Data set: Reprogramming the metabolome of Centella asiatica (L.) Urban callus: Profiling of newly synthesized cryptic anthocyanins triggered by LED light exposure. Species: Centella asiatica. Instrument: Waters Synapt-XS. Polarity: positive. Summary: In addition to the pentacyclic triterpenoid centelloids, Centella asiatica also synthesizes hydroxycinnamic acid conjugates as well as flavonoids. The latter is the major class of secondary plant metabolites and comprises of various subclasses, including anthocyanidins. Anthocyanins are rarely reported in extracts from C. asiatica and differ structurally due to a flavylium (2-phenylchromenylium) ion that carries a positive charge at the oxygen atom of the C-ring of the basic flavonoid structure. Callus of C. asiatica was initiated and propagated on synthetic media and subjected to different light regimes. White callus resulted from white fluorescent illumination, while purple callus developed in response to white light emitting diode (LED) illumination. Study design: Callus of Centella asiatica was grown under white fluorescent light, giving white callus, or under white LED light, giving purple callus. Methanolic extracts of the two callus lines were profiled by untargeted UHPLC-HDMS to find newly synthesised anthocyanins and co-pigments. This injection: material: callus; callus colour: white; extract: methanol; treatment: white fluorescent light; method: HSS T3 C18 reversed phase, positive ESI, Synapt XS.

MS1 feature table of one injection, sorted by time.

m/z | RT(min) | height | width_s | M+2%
916.417 | 11.48 | 1.6e3 | 3 | 24
163.053 | 11.49 | 1.2e3 | 4 | -
617.200 | 11.49 | 6.8e3 | 3 | 7
599.187 | 11.49 | 4.1e3 | 3 | 6
423.127 | 11.50 | 6.7e3 | 3 | 6
481.151 | 11.50 | 2.8e3 | 3 | 6
748.324 | 11.52 | 1.7e3 | 3 | 19
565.166 | 11.55 | 1.6e3 | 3 | 13
718.312 | 11.55 | 1.5e3 | 2 | 24
565.160 | 11.55 | 1.7e3 | 3 | 12
551.184 | 11.56 | 5.3e3 | 2 | 7
319.106 | 11.58 | 8.6e2 | 2 | -
481.152 | 11.58 | 1.2e4 | 3 | 5
499.163 | 11.59 | 1.7e3 | 3 | -
587.223 | 11.61 | 4.5e3 | 2 | 7
339.148 | 11.61 | 1.2e3 | 2 | 7
531.192 | 11.63 | 7.0e3 | 2 | 6
513.179 | 11.63 | 2.3e3 | 3 | 6
548.161 | 11.65 | 1.2e3 | 3 | -
163.052 | 11.68 | 2.1e3 | 4 | -
634.227 | 11.68 | 1.6e3 | 4 | -
423.125 | 11.68 | 1.8e3 | 3 | -
181.064 | 11.68 | 1.2e3 | 3 | -
617.200 | 11.68 | 7.5e3 | 3 | 7
1233.391 | 11.69 | 6.7e3 | 3 | 24
441.137 | 11.69 | 1.0e3 | 3 | -
437.143 | 11.69 | 1.4e3 | 3 | -
639.181 | 11.69 | 8.6e2 | 5 | 15
177.068 | 11.70 | 6.5e3 | 4 | 3
455.155 | 11.70 | 8.6e2 | 2 | -
195.081 | 11.70 | 7.3e3 | 3 | -
599.186 | 11.70 | 1.7e3 | 3 | -
249.132 | 11.71 | 2.9e3 | 3 | -
527.217 | 11.76 | 9.5e2 | 2 | -
602.198 | 11.79 | 1.3e3 | 3 | -
585.171 | 11.80 | 1.9e3 | 3 | 13
580.378 | 11.80 | 9.6e2 | 2 | -
405.114 | 11.80 | 9.1e3 | 3 | 4
545.210 | 11.88 | 8.8e2 | 3 | 10
465.173 | 11.90 | 7.8e3 | 2 | 5
